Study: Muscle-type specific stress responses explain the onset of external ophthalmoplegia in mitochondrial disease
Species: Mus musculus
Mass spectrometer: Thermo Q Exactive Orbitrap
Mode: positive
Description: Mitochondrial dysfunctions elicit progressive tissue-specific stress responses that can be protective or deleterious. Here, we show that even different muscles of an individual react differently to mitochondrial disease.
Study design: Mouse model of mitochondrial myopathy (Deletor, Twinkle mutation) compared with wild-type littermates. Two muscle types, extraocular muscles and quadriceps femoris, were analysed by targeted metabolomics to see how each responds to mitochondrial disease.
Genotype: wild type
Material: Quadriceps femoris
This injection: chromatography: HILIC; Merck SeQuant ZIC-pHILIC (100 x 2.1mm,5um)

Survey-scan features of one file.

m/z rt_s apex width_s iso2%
174.185 420 9.3e6 28 -
313.052 423 3.6e6 22 -
104.053 428 5.2e6 14 4
151.062 428 4.8e6 14 -
138.043 428 3.6e6 10 -
137.046 429 2.8e8 16 -
248.149 429 2.0e8 17 1
269.088 429 1.3e8 15 1
150.058 429 9.8e7 14 4
133.032 429 3.6e7 14 4
291.070 429 3.3e7 20 1
138.049 429 1.6e7 10 -
164.092 429 1.5e7 22 -
537.169 429 1.4e7 12 4
559.151 429 5.7e6 13 7
575.125 429 4.2e6 14 13
418.139 429 4.1e6 12 -
329.026 429 3.5e6 21 -
307.044 430 5.2e7 22 7
138.043 432 3.6e6 8 -
74.096 435 3.0e6 26 -
74.096 442 3.9e6 5 -
83.060 443 6.0e6 29 -
104.071 443 4.8e6 35 -
78.956 443 4.7e6 12 -
94.930 443 4.6e6 6 -
144.928 443 4.6e6 16 -
123.055 443 3.2e6 56 -
139.058 445 5.9e6 6 -
157.061 446 8.3e6 14 1
74.096 446 3.1e6 6 -
205.097 449 3.2e7 15 1
188.071 449 2.2e7 15 -
139.050 449 4.9e6 14 -
138.055 450 1.1e8 8 -
116.107 450 9.4e6 5 -
160.901 454 9.7e6 16 21
78.956 454 5.1e6 16 -
201.052 456 5.8e6 10 2
83.060 456 5.4e6 7 -
58.065 456 5.3e6 5 -
116.107 457 4.7e7 7 -
224.113 457 6.1e6 18 1
171.113 457 5.7e6 75 -
104.071 457 3.0e6 11 -
83.060 460 4.1e6 6 -
116.107 463 7.3e7 6 -
94.930 464 1.2e7 15 -
116.107 466 9.0e7 9 -
58.065 466 9.1e6 13 -
117.110 466 5.9e6 15 -
78.956 466 3.8e6 8 -
104.071 467 1.5e7 5 -
104.071 471 3.3e7 4 -
244.093 472 1.1e7 13 -
282.049 472 7.2e6 13 6
74.096 473 4.5e6 16 -
104.071 474 7.4e7 6 -
94.930 474 2.7e7 11 -
58.065 474 5.8e6 7 -
83.060 474 5.7e6 21 -
112.051 474 4.4e6 9 -
96.928 474 4.2e6 13 -
78.956 474 4.0e6 19 -
118.086 478 4.2e7 5 -
72.081 479 1.4e7 4 -
72.081 483 3.1e7 12 -
74.096 486 3.4e6 13 -
118.086 487 2.3e8 8 -
94.930 487 5.0e7 13 -
212.095 487 2.9e7 19 -
119.090 487 1.3e7 8 -
96.928 487 7.1e6 9 -
83.060 487 4.6e6 11 -
114.066 487 3.7e6 5 -
130.086 488 1.5e7 11 -
178.873 498 2.1e7 22 -
74.096 501 3.4e6 14 -
94.930 502 3.7e7 13 -
170.092 504 2.3e7 10 1
160.097 505 2.8e7 12 1
282.120 505 3.0e6 14 -
178.873 506 2.5e7 8 -
70.065 508 2.1e7 6 -
96.928 509 5.7e6 16 -
262.129 509 5.2e6 10 -
116.071 511 3.3e8 12 -
70.065 512 2.3e7 5 -
267.137 514 1.5e7 10 5
178.873 516 3.0e7 41 -
370.754 516 3.1e6 43 -
96.928 518 5.2e6 5 -
229.155 520 1.7e8 12 1
314.787 520 1.6e7 44 31
588.110 522 5.2e6 9 5
118.086 523 5.3e6 12 -
204.123 523 4.2e6 5 -
250.051 524 6.7e6 13 7
182.081 526 3.7e7 9 -
295.949 526 5.4e6 12 -
165.055 526 4.4e6 9 -
136.076 526 4.3e6 8 -
161.092 526 3.3e6 7 -
94.930 527 5.8e7 12 -
90.091 527 5.6e6 8 -
438.788 528 2.9e6 42 -
278.830 529 4.0e6 43 -
378.786 529 3.9e6 37 -
232.842 530 1.6e7 44 -
338.832 530 3.9e6 48 -
59.073 530 3.5e6 6 -
94.930 531 4.0e7 6 -
163.110 531 7.2e6 15 -
162.112 533 2.3e9 9 1
176.875 533 1.4e8 58 1
58.065 533 1.6e7 14 -
276.832 533 1.1e7 45 -
60.081 533 4.6e6 10 -
234.840 533 4.5e6 44 -
414.744 533 4.0e6 40 -
160.133 534 2.2e9 13 -
376.788 534 9.0e6 43 -
96.928 534 8.1e6 29 -
476.744 534 4.7e6 43 -
200.068 534 4.1e6 12 -
162.105 535 1.5e7 14 -
161.130 535 7.4e6 12 -
160.128 536 1.7e7 7 -
160.187 536 4.2e6 8 -
162.167 536 3.6e6 8 -
55.054 536 3.1e6 12 -
112.896 537 5.1e6 6 -
160.122 537 3.1e6 10 -
162.122 538 6.1e6 13 -
350.764 540 2.9e6 15 -
146.118 541 7.6e7 10 -
168.862 542 6.0e6 22 -
252.805 542 3.3e6 23 -
306.774 542 3.0e6 26 -
175.108 544 1.0e7 9 -
250.808 545 5.6e6 24 -
79.990 545 3.4e6 10 -
357.213 547 3.4e7 12 2
262.129 548 4.6e7 12 1
385.129 548 4.2e6 13 -
242.795 548 4.2e6 19 -
112.896 549 3.1e7 17 -
114.893 549 1.0e7 16 -
79.990 549 4.3e6 17 -
74.096 549 4.2e6 24 -
336.691 551 3.0e6 10 -
118.086 552 6.3e6 14 -
186.828 552 5.0e6 14 -
262.758 552 4.0e6 12 -
188.826 552 4.0e6 13 -
244.792 552 3.9e6 17 -
260.761 552 3.0e6 12 -
96.928 555 4.0e6 7 -
118.086 556 7.4e6 6 -
248.113 558 2.1e7 9 1
314.788 559 1.2e7 10 -
232.842 559 1.2e7 31 -
276.832 559 8.5e6 31 27
234.840 559 3.3e6 31 -
376.788 561 6.5e6 30 32
476.744 561 3.2e6 30 -
338.832 561 2.9e6 30 -
176.128 563 5.8e6 12 -
241.146 563 3.8e6 12 -
318.045 564 4.1e6 13 -
454.953 564 3.9e6 12 -
241.120 565 8.2e6 12 -
241.142 565 7.8e6 13 -
241.113 565 3.1e6 12 -
285.120 566 2.3e7 10 -
595.120 566 4.6e6 9 28
481.252 566 4.0e6 9 -
279.086 567 6.2e7 12 8
317.041 567 3.7e7 13 -
416.998 567 6.7e6 12 30
557.164 567 5.1e6 9 18
516.954 567 4.3e6 12 28
519.208 567 4.2e6 9 -
241.130 569 1.1e9 13 1
212.103 569 3.8e7 14 -
170.093 569 2.1e7 14 -
242.127 569 1.6e7 13 -
354.997 569 1.2e7 13 -
319.040 569 5.5e6 12 -
197.140 569 4.8e6 12 -
121.068 570 1.1e8 10 -
94.930 570 7.9e7 8 -
96.928 570 1.2e7 12 -
121.570 570 1.2e7 10 -
83.060 570 7.7e6 5 -
104.071 570 6.1e6 5 -
168.113 570 4.7e6 14 -
114.066 570 3.7e6 13 -
138.920 570 3.6e6 21 -
90.055 570 3.4e6 10 -
276.192 571 2.2e7 12 -
102.055 572 2.9e6 6 -
74.060 576 5.7e6 6 -
120.066 577 5.0e7 10 -
250.051 577 8.0e6 19 8
233.933 577 4.9e6 10 25
102.055 577 4.7e6 7 -
195.977 577 3.8e6 10 14
212.095 578 1.4e7 45 -
316.786 579 3.9e6 17 -
94.930 580 5.5e7 8 -
96.928 580 7.9e6 8 -
104.071 580 3.0e6 17 -
257.900 587 1.2e7 6 21
339.846 587 4.7e6 6 -
118.086 587 3.1e6 15 -
296.066 588 7.3e7 7 6
201.934 588 4.7e7 8 12
364.904 588 1.2e7 6 23
326.948 590 5.9e6 8 -
489.919 590 3.3e6 5 -
258.110 591 5.0e8 9 1
451.963 591 8.1e6 9 25
60.081 591 5.4e6 10 -
74.096 591 4.9e6 28 -
83.060 591 4.4e6 19 -
163.978 593 6.0e7 13 6
143.049 594 2.1e7 6 -
414.007 594 1.9e7 12 17
539.022 594 1.4e7 10 23
167.049 594 9.6e6 15 -
162.113 594 4.5e6 7 -
664.036 594 3.9e6 9 30
128.026 594 3.7e6 16 -
288.992 594 2.9e6 12 -
133.074 595 1.3e7 3 -
108.011 595 5.8e6 14 -
501.066 597 1.9e7 9 17
626.080 597 8.5e6 9 28
518.092 597 8.0e6 9 23
126.022 598 6.0e8 12 5
251.037 598 1.3e8 12 9
376.051 598 3.1e7 10 12
393.078 598 5.7e6 10 -
132.034 598 3.5e6 22 -
127.025 599 1.3e7 15 -
127.021 599 5.7e6 13 -
132.077 600 4.0e9 6 -
632.135 600 3.9e6 8 -
545.076 600 3.1e6 8 -
507.121 601 1.4e7 9 16
257.091 602 6.8e6 13 -
215.069 602 6.3e6 10 -
420.062 602 3.0e6 16 -
126.018 602 2.9e6 7 -
638.190 603 5.3e6 8 -
513.176 605 1.3e7 10 13
132.119 605 8.3e6 5 -
388.160 605 3.1e6 12 -
644.244 606 6.3e6 9 -
264.143 606 5.4e6 12 -
87.079 606 3.4e6 19 -
132.077 607 5.0e9 9 -
263.146 607 3.2e8 12 1
90.055 607 6.9e7 10 -
133.074 607 5.7e7 15 -
519.230 607 2.0e7 9 -
650.299 607 4.4e6 7 -
72.055 607 3.9e6 9 -
525.285 608 9.1e6 8 -
551.131 608 3.1e6 13 -
132.081 609 3.2e7 10 -
132.117 609 1.2e7 16 -
132.092 609 8.7e6 6 -
132.085 609 8.1e6 21 -
132.061 609 5.6e6 15 -
132.082 610 4.1e7 19 -
114.066 610 1.8e7 22 -
132.070 610 1.5e7 20 -
426.116 610 5.3e6 10 -
170.033 612 3.9e7 13 8
132.037 612 1.0e7 9 -
278.146 613 5.0e6 6 -
295.047 613 3.0e6 14 -
132.083 614 2.2e7 20 -
132.086 614 8.9e6 21 -
439.161 614 4.3e6 5 -
201.934 614 3.8e6 8 -
132.072 615 2.2e7 7 -
132.119 615 5.6e6 10 -
147.076 616 2.6e8 10 1
130.050 616 1.4e8 10 -
308.091 616 1.1e8 10 4
185.032 616 2.4e7 9 7
346.047 616 2.3e7 8 10
148.080 616 1.3e7 10 -
84.044 616 8.5e6 10 -
222.988 616 7.2e6 8 -
110.027 616 4.4e6 10 -
88.112 617 3.0e6 14 -
133.061 619 9.2e6 8 -
94.930 620 4.3e6 10 -
257.124 621 5.4e6 8 -
176.875 621 3.1e6 7 -
126.022 623 6.2e7 5 -
162.112 623 2.8e7 5 -
133.074 623 2.5e7 7 -
263.146 623 2.1e7 5 -
132.072 623 1.7e7 8 -
146.092 623 1.2e7 6 -
241.130 623 5.2e6 5 -
74.096 624 4.3e6 23 -
184.073 627 1.2e8 10 1
106.086 627 3.2e7 13 -
148.060 628 1.5e8 8 1
265.070 628 2.3e7 17 -
102.055 628 4.5e6 9 -
227.114 630 4.9e8 12 1
271.104 630 1.5e7 9 -
158.154 630 7.7e6 26 -
114.061 630 3.2e6 10 -
210.087 631 1.9e7 13 -
228.111 631 7.0e6 10 -
198.087 631 6.3e6 13 -
181.108 631 6.0e6 13 -
453.220 631 5.8e6 9 -
90.055 633 1.8e7 12 -
216.063 633 6.3e6 9 -
104.071 634 1.1e7 12 -
106.050 636 1.2e7 3 -
245.113 636 3.7e6 10 -
114.066 637 5.7e6 20 -
118.086 637 4.2e6 52 -
106.050 638 1.9e7 7 1
176.055 639 1.1e7 8 -
170.092 639 8.1e6 28 -
171.113 639 3.3e6 48 -
250.051 639 3.3e6 10 5
76.039 641 1.1e7 5 -
156.077 643 3.7e7 10 1
381.079 643 3.0e6 8 7
76.039 644 2.4e7 7 -
134.045 644 1.7e7 9 1
489.115 645 1.7e7 9 4
213.098 645 2.9e6 35 -
218.114 646 7.1e6 11 -
176.103 649 1.6e8 12 1
159.076 649 5.4e7 12 -
132.077 650 1.1e8 7 -
173.021 650 3.3e7 9 1
231.098 651 3.9e6 11 -
98.984 651 3.8e6 7 -
212.095 655 4.1e7 37 -
168.044 655 1.1e7 8 3
74.096 655 6.7e6 28 -
325.043 655 6.2e6 11 2
174.149 655 6.1e6 15 -
118.061 656 1.5e7 9 -
360.150 658 1.9e7 16 3
156.077 662 2.6e7 6 -
132.077 663 5.4e8 3 -
162.113 663 9.9e6 5 -
90.055 663 9.2e6 5 -
126.022 663 8.1e6 5 -
147.077 663 6.5e6 5 -
160.133 663 6.2e6 6 -
133.074 663 5.8e6 3 -
241.130 663 3.4e6 5 -
387.010 664 3.7e6 7 7
97.028 666 2.9e6 5 -
137.046 669 1.7e8 12 -
74.097 669 7.9e6 8 -
114.066 669 7.2e6 14 -
104.071 669 4.5e6 3 -
97.028 670 4.6e6 6 -
349.054 671 2.9e8 15 2
697.101 671 4.2e7 12 6
579.074 673 4.3e6 12 4
231.027 673 3.6e6 15 -
132.077 682 2.1e7 13 -
522.203 683 3.8e6 19 5
74.096 684 5.0e6 12 -
132.077 689 5.5e7 5 -
74.097 693 4.5e6 10 -
132.077 696 9.6e6 6 -
132.077 706 5.6e8 5 -
126.022 706 1.1e7 5 -
162.112 706 1.0e7 5 -
74.096 706 8.1e6 17 -
160.133 706 7.2e6 5 -
137.046 706 4.4e6 8 -
147.076 706 2.9e6 5 -
162.112 712 1.9e7 5 -
132.072 712 6.1e6 7 -
132.071 712 5.9e6 5 -
147.076 712 3.5e6 5 -
114.066 714 3.6e6 34 -
364.065 716 1.4e7 10 2
205.118 717 4.3e6 8 1
156.077 718 7.0e6 21 -
